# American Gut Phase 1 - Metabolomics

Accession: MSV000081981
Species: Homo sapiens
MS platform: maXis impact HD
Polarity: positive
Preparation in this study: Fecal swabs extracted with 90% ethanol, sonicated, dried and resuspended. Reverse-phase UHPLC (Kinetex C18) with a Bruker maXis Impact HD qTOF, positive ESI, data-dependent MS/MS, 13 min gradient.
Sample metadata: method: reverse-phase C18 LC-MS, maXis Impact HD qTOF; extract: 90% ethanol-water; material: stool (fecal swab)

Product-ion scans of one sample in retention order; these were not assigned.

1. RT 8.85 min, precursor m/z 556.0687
# Very strong (above 50% of base peak)
117.0900,186.1255,233.1768,486.4273
# Strong (20-50%)
108.0857,175.1345,319.2627,411.3334,553.3990,554.4115

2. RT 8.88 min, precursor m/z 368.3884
# Very strong (above 50% of base peak)
368.3928
# Medium (5-20%)
83.0898,149.0579,200.2028,202.2059,350.3339,355.0911,366.3702
# Weak (below 5%)
268.9915,349.3243

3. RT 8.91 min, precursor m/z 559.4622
# Very strong (above 50% of base peak)
124.0839,557.4633
# Strong (20-50%)
121.1017,189.1632,339.3232,375.3237,486.4306
# Medium (5-20%)
524.4435,542.4805,556.3821

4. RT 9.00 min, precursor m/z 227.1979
# Very strong (above 50% of base peak)
227.2002
# Medium (5-20%)
85.0669,95.0889,131.0437,184.0235,198.1815,211.0146

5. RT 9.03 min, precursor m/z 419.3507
# Very strong (above 50% of base peak)
153.0542,419.3468
# Strong (20-50%)
154.0586
# Medium (5-20%)
85.1001,125.0568,139.1500,147.1193,149.0211,163.0762,361.2664

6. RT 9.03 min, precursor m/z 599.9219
# Very strong (above 50% of base peak)
227.1996,255.2300,599.9297
# Strong (20-50%)
87.0491,309.2961,323.2097,597.4484
# Medium (5-20%)
163.0394,255.2676,597.3455

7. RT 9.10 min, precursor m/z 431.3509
# Very strong (above 50% of base peak)
98.9853,431.3546
# Strong (20-50%)
167.0709
# Medium (5-20%)
116.9937,151.0722,165.0542,165.0893,189.0892,429.3083,429.3727

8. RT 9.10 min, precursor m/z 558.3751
# Very strong (above 50% of base peak)
558.3757
# Medium (5-20%)
124.0855,227.1962,238.2235,255.2347,256.2380,307.2654,484.4180,515.3266,556.3947

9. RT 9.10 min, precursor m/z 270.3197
# Very strong (above 50% of base peak)
163.1121,164.0394,181.1567,185.0461,212.1283

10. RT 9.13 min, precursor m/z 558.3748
# Very strong (above 50% of base peak)
124.0870,558.3731
# Medium (5-20%)
125.0801,255.2367,257.1465,264.2657,283.2639,449.3680,556.3666,556.4490

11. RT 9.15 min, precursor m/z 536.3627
# Very strong (above 50% of base peak)
536.3607
# Strong (20-50%)
282.2769
# Medium (5-20%)
255.2261,283.2752,284.2913,298.2762,363.1617,533.3519,534.3524,534.3916

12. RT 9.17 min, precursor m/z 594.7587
# Very strong (above 50% of base peak)
117.0919,175.1313,233.1741
# Strong (20-50%)
186.1234,215.1442,244.1590,291.2215,310.3140
# Medium (5-20%)
176.1365,389.2511

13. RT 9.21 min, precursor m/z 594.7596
# Very strong (above 50% of base peak)
117.0912,175.1310,186.1244
# Strong (20-50%)
176.1357,215.1475,233.1722,310.3104,591.3822
# Medium (5-20%)
234.1778,291.2127

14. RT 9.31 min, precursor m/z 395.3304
# Very strong (above 50% of base peak)
395.3290
# Strong (20-50%)
393.2225
# Medium (5-20%)
81.0725,107.0476,133.0774,143.0880,159.1111,215.1380,227.2001,367.3373

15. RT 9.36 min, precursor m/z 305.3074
# Very strong (above 50% of base peak)
80.0525,91.0521
# Strong (20-50%)
176.0761,200.1465

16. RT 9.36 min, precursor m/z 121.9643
# Very strong (above 50% of base peak)
121.9663
# Medium (5-20%)
81.0570,98.9497
# Weak (below 5%)
107.0607

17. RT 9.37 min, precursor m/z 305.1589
# Very strong (above 50% of base peak)
305.1552
# Strong (20-50%)
80.0515
# Medium (5-20%)
137.1369,212.2328,268.2664,270.0399,303.0732

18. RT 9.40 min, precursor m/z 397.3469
# Very strong (above 50% of base peak)
397.3499
# Medium (5-20%)
83.0875,97.0649,98.0684,125.1309,147.0823,200.2032,256.2757,267.1409,272.2080

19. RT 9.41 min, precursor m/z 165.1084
# Very strong (above 50% of base peak)
124.0877
# Strong (20-50%)
165.1112
# Medium (5-20%)
84.0618,124.0619,125.0723,140.9669,148.0893

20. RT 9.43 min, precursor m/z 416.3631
# Very strong (above 50% of base peak)
151.0745,416.3666
# Medium (5-20%)
119.0839,133.1015,150.0684,152.0793,163.0736,164.0818,191.1038,414.3802

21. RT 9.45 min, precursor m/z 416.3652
# Very strong (above 50% of base peak)
151.0756,416.3654
# Medium (5-20%)
150.0650,191.1057
# Weak (below 5%)
123.0787,152.0793,164.0802,165.0864,177.0965,206.1274

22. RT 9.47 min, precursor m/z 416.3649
# Very strong (above 50% of base peak)
416.3633
# Strong (20-50%)
151.0750
# Medium (5-20%)
150.0674,152.0789,177.0916,191.1064
# Weak (below 5%)
122.0731,163.0747,192.1107,205.1226

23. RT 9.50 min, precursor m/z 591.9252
# Very strong (above 50% of base peak)
283.2584,589.3624,589.4164,591.9288
# Strong (20-50%)
255.2316,516.3387,588.3981,588.4313,588.8802,588.9124

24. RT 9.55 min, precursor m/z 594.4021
# Very strong (above 50% of base peak)
594.4042
# Medium (5-20%)
227.1993,228.2042,239.2328,285.2730,313.2745,339.2845,591.3762,592.3799,592.4138

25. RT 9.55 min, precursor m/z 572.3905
# Very strong (above 50% of base peak)
572.3907
# Medium (5-20%)
140.0722,227.2021,458.4088,569.3049,569.4086,569.5649,570.4114
# Weak (below 5%)
255.2347,459.3983

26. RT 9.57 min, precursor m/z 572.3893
# Very strong (above 50% of base peak)
572.3892
# Strong (20-50%)
570.4179
# Medium (5-20%)
81.0726,227.2057,427.0447,459.4058,553.3893,553.5358,569.3030,570.5484

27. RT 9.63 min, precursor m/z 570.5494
# Very strong (above 50% of base peak)
570.5442
# Strong (20-50%)
534.5232,552.5273,567.4428,568.5572
# Medium (5-20%)
343.7594,458.4040,553.5472,567.5710,568.4460

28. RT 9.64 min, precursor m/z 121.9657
# Very strong (above 50% of base peak)
121.9669
# Medium (5-20%)
80.0503

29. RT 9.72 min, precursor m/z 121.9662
# Very strong (above 50% of base peak)
121.9657
# Medium (5-20%)
105.0447

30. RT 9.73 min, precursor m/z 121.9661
# Very strong (above 50% of base peak)
121.9660
# Weak (below 5%)
109.5169

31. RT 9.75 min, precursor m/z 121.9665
# Very strong (above 50% of base peak)
121.9657
# Medium (5-20%)
103.9625

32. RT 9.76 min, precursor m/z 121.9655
# Very strong (above 50% of base peak)
121.9666
# Medium (5-20%)
83.0610

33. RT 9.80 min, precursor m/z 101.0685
# Very strong (above 50% of base peak)
101.0717
# Medium (5-20%)
100.0928
# Weak (below 5%)
101.1074

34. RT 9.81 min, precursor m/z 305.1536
# Very strong (above 50% of base peak)
305.1546
# Medium (5-20%)
91.0562,115.0793,123.1185,190.0187,212.2323,303.1380

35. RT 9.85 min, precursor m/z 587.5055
# Very strong (above 50% of base peak)
587.5020
# Strong (20-50%)
584.0610,585.4811
# Medium (5-20%)
133.1022,171.1196,359.3430,523.4628,525.5196,585.3058,585.5671

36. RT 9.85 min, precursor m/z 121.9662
# Very strong (above 50% of base peak)
121.9672
# Medium (5-20%)
121.0731,122.0966
# Weak (below 5%)
122.0755

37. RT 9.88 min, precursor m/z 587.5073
# Very strong (above 50% of base peak)
587.5056
# Medium (5-20%)
117.0902,119.0900,175.1508,445.4082,461.3698,486.4330,584.0359,584.7270,585.4891

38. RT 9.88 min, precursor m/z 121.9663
# Very strong (above 50% of base peak)
121.9660
# Weak (below 5%)
95.0590

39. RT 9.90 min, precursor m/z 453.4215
# Very strong (above 50% of base peak)
453.4209
# Strong (20-50%)
187.0382
# Medium (5-20%)
123.0904,177.1281,284.2642,326.2667,335.3476,411.2332,413.3810,430.8716

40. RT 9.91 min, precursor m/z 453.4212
# Very strong (above 50% of base peak)
453.4194
# Strong (20-50%)
187.0341
# Medium (5-20%)
125.1178,451.2322
# Weak (below 5%)
123.0902,159.0195,215.1456,261.2587,326.2601,407.3017

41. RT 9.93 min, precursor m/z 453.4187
# Very strong (above 50% of base peak)
453.4203
# Strong (20-50%)
187.0364
# Medium (5-20%)
123.0973,413.3745
# Weak (below 5%)
95.0473,97.0663,124.1018,325.2532,436.3944,451.2177

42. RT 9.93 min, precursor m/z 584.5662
# Very strong (above 50% of base peak)
298.3135,584.5614
# Strong (20-50%)
95.0862,280.2983,283.2679,299.3190,319.2599,472.4073,581.2746,582.4797

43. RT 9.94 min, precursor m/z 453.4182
# Very strong (above 50% of base peak)
453.4191
# Weak (below 5%)
95.0892,124.1041,153.1645,179.1419,187.0376,413.3715,414.3813,448.2084,451.2213

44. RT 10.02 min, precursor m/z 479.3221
# Very strong (above 50% of base peak)
479.3245
# Medium (5-20%)
111.1252,116.9966,124.9403,272.9683,311.1394,313.1312,431.3426,477.2809,477.3293

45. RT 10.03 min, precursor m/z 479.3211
# Very strong (above 50% of base peak)
479.3253
# Strong (20-50%)
98.9830,124.9366
# Medium (5-20%)
87.0457,87.9799,167.0657,205.1633,220.8605,245.2074,267.1756

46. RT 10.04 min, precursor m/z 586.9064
# Very strong (above 50% of base peak)
133.0968,182.0833,205.2020,264.2649,283.2646,305.2517,319.2220,480.3460,567.4749,584.5591

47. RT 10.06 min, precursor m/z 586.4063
# Very strong (above 50% of base peak)
586.4089
# Medium (5-20%)
183.0939,283.2673,322.3027,340.1337,350.9688,570.5184,583.8929,584.4952,584.6076

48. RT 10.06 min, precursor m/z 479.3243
# Very strong (above 50% of base peak)
479.3235
# Medium (5-20%)
85.0333,145.1084,150.1349,184.0389,242.2218,265.8885,430.4684,459.2851,476.2982

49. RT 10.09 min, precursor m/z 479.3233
# Very strong (above 50% of base peak)
479.3208
# Medium (5-20%)
98.9860,123.1229,124.9370,273.9348,311.1286,314.2807,477.2885,477.3177,477.4122

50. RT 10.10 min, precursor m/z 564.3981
# Very strong (above 50% of base peak)
561.3173,564.3910
# Strong (20-50%)
561.3795,562.3286
# Medium (5-20%)
282.2829,298.2714,310.3113,359.2627,466.0291,562.7932

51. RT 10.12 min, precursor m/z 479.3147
# Very strong (above 50% of base peak)
256.2827,257.1420,301.1389,312.1396,401.7908,477.2794,477.3133
# Strong (20-50%)
419.2350,477.4358

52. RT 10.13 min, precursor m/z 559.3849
# Very strong (above 50% of base peak)
559.3847
# Strong (20-50%)
486.7655,557.4520
# Medium (5-20%)
117.0895,226.9488,284.7477,457.2643,515.3209,557.3642,557.5024

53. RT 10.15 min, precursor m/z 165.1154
# Very strong (above 50% of base peak)
124.0868,165.1119
# Strong (20-50%)
84.0462
# Medium (5-20%)
107.0612,108.0468,125.0740,147.0902,148.0859

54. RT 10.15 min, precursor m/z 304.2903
# Very strong (above 50% of base peak)
80.0477,91.0537,151.0077,190.0214,257.9959,261.0613,302.1913,302.3024
# Strong (20-50%)
93.0704,168.0320

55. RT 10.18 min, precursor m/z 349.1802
# Very strong (above 50% of base peak)
349.1824
# Medium (5-20%)
80.9504,124.1030,173.1473,226.0954,291.2794,309.0861,334.2397,347.1776

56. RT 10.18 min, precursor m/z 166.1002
# Very strong (above 50% of base peak)
124.0881,166.0967
# Medium (5-20%)
83.0604,85.0452,125.0830,149.0893
# Weak (below 5%)
84.0469,122.0692,124.0509,148.0853

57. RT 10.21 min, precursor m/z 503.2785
# Very strong (above 50% of base peak)
503.2836
# Strong (20-50%)
501.3426
# Medium (5-20%)
100.0972,190.0099,343.1536,373.2394,458.2754,500.3678,500.4534,501.3874

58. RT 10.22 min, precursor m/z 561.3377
# Very strong (above 50% of base peak)
559.3790
# Strong (20-50%)
559.5256
# Medium (5-20%)
168.0752,173.0851,185.1351,186.1250,298.2788,318.2337,516.3184,559.0110

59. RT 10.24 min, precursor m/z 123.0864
# Very strong (above 50% of base peak)
83.0579

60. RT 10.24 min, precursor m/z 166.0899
# Very strong (above 50% of base peak)
124.0867
# Medium (5-20%)
125.0803,125.1067,148.0894
# Weak (below 5%)
82.0480,84.0469,95.0397
